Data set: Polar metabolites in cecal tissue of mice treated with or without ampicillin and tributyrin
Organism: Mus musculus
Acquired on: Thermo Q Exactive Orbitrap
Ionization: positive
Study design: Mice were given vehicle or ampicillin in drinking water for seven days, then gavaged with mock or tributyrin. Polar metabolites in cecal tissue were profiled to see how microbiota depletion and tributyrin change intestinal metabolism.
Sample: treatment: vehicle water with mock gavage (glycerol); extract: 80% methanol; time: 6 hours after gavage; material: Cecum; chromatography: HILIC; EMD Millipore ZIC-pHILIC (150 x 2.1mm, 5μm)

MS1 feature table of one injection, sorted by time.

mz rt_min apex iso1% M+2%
330.264 2.87 7.3e5 15 -
343.295 2.87 5.9e5 22 -
226.180 2.87 5.7e5 10 -
344.280 2.87 5.0e5 21 -
362.254 2.87 4.8e5 19 -
218.085 2.87 3.8e5 - -
258.243 2.87 3.7e5 - -
274.201 2.87 3.0e5 - -
165.076 2.87 3.0e5 - -
208.154 2.87 2.8e5 - -
247.167 2.87 2.8e5 - -
288.217 2.87 2.6e5 - -
326.378 2.87 2.3e5 - -
348.274 2.87 2.1e5 - -
269.159 2.87 2.0e5 - -
172.097 2.87 1.9e5 - -
230.175 2.87 1.8e5 - -
222.092 2.87 1.7e5 - -
302.196 2.87 1.7e5 - -
316.248 2.87 1.7e5 - -
342.264 2.87 1.7e5 - -
245.138 2.87 1.6e5 - -
368.280 2.87 1.6e5 - -
236.095 2.87 1.6e5 - -
314.181 2.87 1.6e5 - -
126.022 2.87 1.6e5 - -
408.311 2.87 1.5e5 - -
391.284 2.87 1.5e5 - -
212.164 2.87 1.5e5 - -
235.118 2.87 1.4e5 - -
318.227 2.87 1.3e5 - -
266.196 2.87 1.2e5 - -
227.175 2.87 1.2e5 - -
358.295 2.87 1.2e5 - -
249.170 2.87 1.2e5 - -
316.176 2.87 1.2e5 - -
298.201 2.87 1.2e5 - -
357.279 2.87 1.2e5 - -
174.113 2.87 1.1e5 - -
416.337 2.87 1.1e5 - -
178.090 2.87 1.1e5 - -
326.233 2.87 1.1e5 - -
225.133 2.87 1.1e5 - -
329.232 2.87 1.1e5 - -
231.170 2.87 9.8e4 - -
263.149 2.87 9.8e4 - -
327.216 2.87 9.3e4 - -
333.264 2.87 9.2e4 - -
314.232 2.87 8.4e4 - -
252.144 2.87 7.8e4 - -
183.113 2.87 7.6e4 - -
234.134 2.87 7.5e4 - -
353.174 2.87 7.3e4 - -
253.128 2.87 7.3e4 - -
160.133 2.87 7.1e4 - -
216.123 2.87 7.0e4 - -
129.055 2.87 6.4e4 - -
294.191 2.87 6.3e4 - -
217.107 2.87 6.0e4 - -
81.045 2.87 5.8e4 - -
133.076 2.87 5.5e4 - -
350.163 2.87 5.4e4 - -
218.139 2.87 5.3e4 - -
58.065 2.87 5.1e4 - -
255.065 2.87 4.9e4 - -
229.155 2.87 4.9e4 - -
210.112 2.87 4.7e4 - -
287.233 2.87 4.4e4 - -
494.361 2.88 7.4e5 - -
608.465 2.88 7.4e5 44 -
583.324 2.88 7.1e5 - -
478.330 2.88 7.0e5 - -
694.463 2.88 6.7e5 - -
468.345 2.88 6.6e5 - -
552.330 2.88 6.6e5 - -
638.401 2.88 6.5e5 - -
601.335 2.88 6.5e5 - -
592.321 2.88 5.6e5 - -
720.575 2.88 5.3e5 - -
550.278 2.88 5.0e5 - -
591.318 2.88 5.0e5 - -
504.309 2.88 4.9e5 - -
452.277 2.88 4.7e5 - -
462.267 2.88 4.2e5 - -
610.371 2.88 4.1e5 - -
538.423 2.88 3.8e5 - -
621.304 2.88 3.3e5 - -
202.180 2.90 6.6e5 - -
206.139 2.90 4.8e5 - -
168.113 2.90 4.0e5 - -
124.087 2.90 3.4e5 - -
222.053 2.90 1.8e5 - -
216.160 2.90 1.6e5 - -
207.088 2.90 1.5e5 - -
235.108 2.90 1.5e5 - -
360.362 2.90 1.4e5 - -
410.327 2.90 1.2e5 - -
202.144 2.90 1.1e5 - -
192.069 2.90 9.4e4 - -
298.347 2.90 9.2e4 - -
168.102 2.90 9.0e4 - -
331.248 2.90 7.5e4 - -
146.060 2.90 7.5e4 - -
258.170 2.90 7.1e4 - -
184.133 2.90 7.0e4 - -
161.092 2.90 6.9e4 - -
166.086 2.90 6.8e4 - -
187.096 2.90 6.5e4 - -
184.060 2.90 6.4e4 - -
280.175 2.90 6.3e4 - -
230.139 2.90 6.2e4 - -
180.102 2.90 6.0e4 - -
286.201 2.90 5.6e4 - -
256.166 2.90 5.5e4 - -
733.609 2.91 4.6e5 - -
789.547 2.91 4.6e5 - -
722.588 2.91 4.3e5 - -
566.454 2.91 3.7e5 - -
605.550 2.91 3.7e5 - -
594.448 2.91 2.9e5 - -
577.518 2.91 2.9e5 - -
839.561 2.91 2.7e5 - -
815.562 2.91 2.1e5 - -
816.644 2.91 1.9e5 - -
298.097 2.93 4.9e5 9 -
332.331 2.93 4.7e5 25 -
125.071 2.93 2.6e5 - -
250.129 2.93 2.6e5 - -
170.118 2.93 2.2e5 - -
188.128 2.93 1.6e5 - -
312.326 2.93 1.6e5 - -
150.058 2.93 1.5e5 16 -
204.123 2.93 1.1e5 - -
142.086 2.93 1.0e5 - -
198.112 2.93 7.2e4 - -
202.107 2.93 4.9e4 - -
144.066 2.93 4.7e4 - -
792.554 2.94 5.2e5 - -
764.521 2.94 4.2e5 - -
839.634 2.94 3.6e5 - -
759.634 2.94 3.3e5 - -
603.534 2.94 3.1e5 24 -
741.526 2.94 2.6e5 - -
719.540 2.94 2.5e5 - -
716.558 2.94 2.4e5 - -
562.330 2.94 2.3e5 - -
534.296 2.94 2.2e5 - -
764.558 2.94 2.1e5 - -
841.577 2.94 2.0e5 - -
594.485 2.94 1.8e5 - -
774.634 2.94 1.8e5 - -
799.669 2.94 1.8e5 - -
284.331 2.96 5.5e5 - -
204.087 2.96 1.6e5 - -
115.123 2.96 5.8e4 - -
278.223 2.96 4.9e4 - -
257.149 2.96 4.5e4 - -
830.569 2.97 2.5e5 49 -
797.588 2.97 1.8e5 - -
690.506 2.97 1.6e5 - -
791.623 2.97 1.4e5 - -
520.509 2.97 1.2e5 - -
576.507 2.97 8.4e4 - -
130.159 2.99 3.0e5 - -
101.071 2.99 1.7e5 - -
150.113 2.99 1.5e5 - -
154.097 2.99 1.4e5 - -
113.071 2.99 1.2e5 - -
730.573 3.00 4.7e5 - -
740.522 3.00 4.1e5 - -
743.541 3.00 2.1e5 - -
798.598 3.00 1.6e5 - -
844.678 3.00 1.5e5 - -
778.537 3.00 1.2e5 - -
765.561 3.00 1.1e5 - -
819.606 3.00 9.6e4 - -
739.546 3.00 9.0e4 - -
749.616 3.00 4.5e4 - -
194.085 3.02 7.3e5 - -
86.060 3.02 4.9e5 6 -
190.107 3.02 4.8e5 10 -
160.097 3.02 1.9e5 - -
112.087 3.02 1.3e5 - -
214.091 3.02 1.2e5 - -
119.085 3.02 1.2e5 - -
285.335 3.02 1.1e5 - -
95.060 3.02 1.1e5 - -
119.089 3.02 9.6e4 - -
128.071 3.02 8.3e4 - -
126.066 3.02 6.8e4 - -
143.154 3.02 6.3e4 - -
154.086 3.02 5.8e4 - -
100.039 3.02 5.2e4 - -
120.065 3.02 4.6e4 - -
394.290 3.02 4.6e4 - -
654.331 3.03 4.4e5 48 -
775.545 3.03 2.2e5 - -
804.551 3.03 1.4e5 61 -
460.269 3.03 1.3e5 - -
720.550 3.03 1.2e5 - -
